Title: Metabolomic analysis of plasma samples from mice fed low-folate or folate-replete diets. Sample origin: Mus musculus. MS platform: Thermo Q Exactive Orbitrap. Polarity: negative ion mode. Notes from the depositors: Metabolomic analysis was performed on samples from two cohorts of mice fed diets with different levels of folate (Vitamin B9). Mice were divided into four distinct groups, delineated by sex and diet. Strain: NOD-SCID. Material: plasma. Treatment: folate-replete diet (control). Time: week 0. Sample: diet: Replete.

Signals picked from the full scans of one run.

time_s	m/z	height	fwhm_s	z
380	315.735	9.2e4	15	-
380	348.023	8.0e4	14	-
380	128.039	6.4e4	14	-
380	266.123	5.1e4	16	-
380	188.037	4.9e4	20	-
380	243.124	4.5e4	25	-
381	316.740	2.4e5	9	-
381	297.769	1.8e5	12	-
381	493.146	1.7e5	11	1
381	318.738	1.1e5	8	-
381	300.987	9.4e4	12	-
381	150.018	9.0e4	19	-
381	304.771	8.9e4	13	-
381	206.838	6.5e4	15	-
381	323.010	4.6e4	27	-
381	400.126	4.6e4	12	-
382	224.804	5.2e5	12	-
382	374.116	1.3e5	19	1
382	271.083	1.2e5	13	-
382	218.046	1.2e5	16	-
382	332.028	9.1e4	14	-
382	203.158	6.7e4	8	-
382	355.111	6.5e4	13	-
382	183.103	4.7e4	86	-
382	527.003	4.3e4	18	-
382	123.045	4.2e4	25	-
384	226.802	3.5e5	12	-
384	886.560	1.9e5	34	1
384	131.010	1.0e5	11	-
384	156.054	9.7e4	15	-
384	223.009	8.5e4	12	-
384	162.078	8.2e4	13	-
384	228.799	7.7e4	13	-
384	310.130	7.5e4	35	-
384	465.305	6.8e4	33	-
384	225.088	6.3e4	22	-
384	279.060	6.2e4	12	-
384	112.052	4.5e4	66	-
384	299.070	4.3e4	18	-
384	81.046	4.0e4	46	-
385	407.174	4.6e5	11	-
385	265.120	3.1e5	19	-
385	445.130	2.2e5	14	1
385	640.246	1.7e5	16	1
385	451.137	1.2e5	19	-
385	818.257	1.1e5	12	1
385	100.041	9.3e4	14	-
385	153.055	8.1e4	13	-
385	121.041	7.1e4	15	-
385	176.057	7.1e4	19	-
385	580.181	5.3e4	11	-
386	354.108	3.9e5	13	-
386	142.067	3.4e5	16	-
386	655.229	2.4e5	11	1
386	336.899	2.0e5	97	-
386	330.997	2.0e5	19	-
386	159.093	1.8e5	16	-
386	455.026	1.5e5	18	-
386	241.039	1.4e5	27	-
386	437.016	1.3e5	15	-
386	339.124	8.4e4	15	-
386	236.950	7.9e4	14	-
386	320.063	7.6e4	15	-
386	166.994	7.5e4	167	-
386	238.948	6.9e4	14	-
386	129.033	6.4e4	14	-
386	325.185	4.4e4	39	-
386	386.183	4.1e4	26	-
386	883.539	4.0e4	9	-
387	885.557	3.4e5	35	-
387	204.081	2.4e5	12	-
387	140.987	1.8e5	13	-
387	379.979	1.1e5	18	-
387	142.999	1.1e5	16	-
387	253.020	1.0e5	20	-
387	128.040	8.5e4	15	-
387	403.045	8.3e4	18	-
387	265.148	7.9e4	93	-
387	303.001	7.8e4	19	-
387	186.056	7.1e4	14	-
387	671.202	6.4e4	12	-
387	130.066	6.4e4	18	-
387	857.525	5.4e4	20	-
387	295.131	5.3e4	31	-
387	361.968	5.2e4	15	-
387	960.652	5.1e4	15	1
387	84.009	4.8e4	35	-
387	170.083	4.4e4	42	-
387	308.015	4.2e4	16	-
388	408.177	1.1e5	11	-
388	194.906	9.8e4	105	-
388	256.060	7.1e4	16	-
388	303.998	6.9e4	15	-
388	763.567	6.3e4	26	-
388	324.073	5.9e4	14	-
388	380.130	5.6e4	18	-
388	157.077	5.5e4	22	-
388	396.866	5.4e4	33	-
388	385.035	5.3e4	15	-
388	408.975	4.8e4	19	-
